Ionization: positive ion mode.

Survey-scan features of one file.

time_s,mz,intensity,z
1024,575.408,3.7e1,-
1024,605.894,3.4e1,-
1024,326.880,2.9e1,-
1024,103.959,2.8e1,-
1024,719.718,2.5e1,-
1024,412.373,1.5e1,-
1024,102.126,1.5e1,-
1024,647.635,6.3e1,-
1024,611.630,6.3e1,-
1024,687.639,5.3e1,-
1024,542.557,4.6e1,-
1024,714.688,4.6e1,-
1024,730.700,4.5e1,-
1024,517.437,2.0e1,-
1024,357.263,1.8e1,-
1025,589.535,5.8e1,-
1025,542.565,4.7e1,-
1025,689.659,4.4e1,-
1025,802.799,3.4e1,-
1025,313.239,2.3e1,-
1025,603.558,7.0e1,-
1025,702.681,6.6e1,-
1025,601.541,6.2e1,-
1025,561.517,5.7e1,-
1025,600.541,5.6e1,-
1025,691.693,5.1e1,-
1025,700.666,5.0e1,-
1025,528.550,3.6e1,-
1025,545.481,3.3e1,-
1025,1006.755,1.6e1,-
1026,680.690,6.3e1,-
1026,533.480,4.1e1,-
1026,654.687,3.1e1,-
1026,742.701,2.9e1,-
1026,539.533,5.8e1,-
1026,677.669,5.8e1,-
1026,718.725,5.6e1,-
1026,684.636,5.2e1,-
1026,627.564,3.8e1,-
1026,514.533,3.0e1,-
1026,147.936,2.7e1,-
1026,486.503,1.9e1,-
1026,479.421,1.7e1,-
1026,472.482,1.6e1,-
1027,583.595,7.1e1,-
1027,443.335,6.3e1,-
1027,498.499,5.8e1,-
1027,684.644,5.5e1,-
1027,770.845,4.7e1,-
1027,732.725,4.3e1,-
1027,509.478,3.4e1,-
1027,480.441,3.3e1,-
1027,553.551,7.0e1,-
1027,399.300,5.9e1,-
1027,693.699,4.1e1,-
1027,726.696,2.7e1,-
1027,749.701,1.7e1,-
1028,535.497,5.2e1,-
1028,706.710,5.1e1,-
1028,679.697,4.8e1,-
1028,494.466,4.8e1,-
1028,514.522,3.5e1,-
1028,713.665,2.9e1,-
1028,385.288,2.3e1,-
1028,454.440,2.3e1,-
1028,170.095,1.9e1,-
1028,796.790,1.9e1,-
1028,841.802,1.6e1,-
1028,686.641,7.0e1,-
1028,563.525,6.2e1,-
1028,532.482,6.1e1,-
1028,704.699,5.9e1,-
1028,469.924,5.5e1,-
1028,714.678,4.9e1,-
1028,615.547,4.8e1,-
1028,393.301,3.9e1,-
1028,401.936,3.3e1,-
1028,870.767,2.8e1,-
1028,476.418,2.3e1,-
1029,663.657,6.8e1,-
1029,716.694,5.6e1,-
1029,742.723,3.4e1,-
1029,483.467,2.3e1,-
1029,304.977,1.7e1,-
1029,670.623,6.5e1,-
1029,721.554,6.1e1,-
1029,575.534,6.0e1,-
1029,611.621,5.3e1,-
1029,587.520,5.2e1,-
1029,599.529,4.7e1,-
1029,598.621,4.5e1,-
1029,694.706,4.5e1,-
1029,730.714,4.4e1,-
1030,573.509,4.2e1,-
1030,671.617,3.5e1,-
1030,102.087,3.3e1,-
1030,543.452,2.6e1,-
1030,772.762,2.3e1,-
1030,1006.722,1.7e1,-
1030,721.575,7.0e1,-
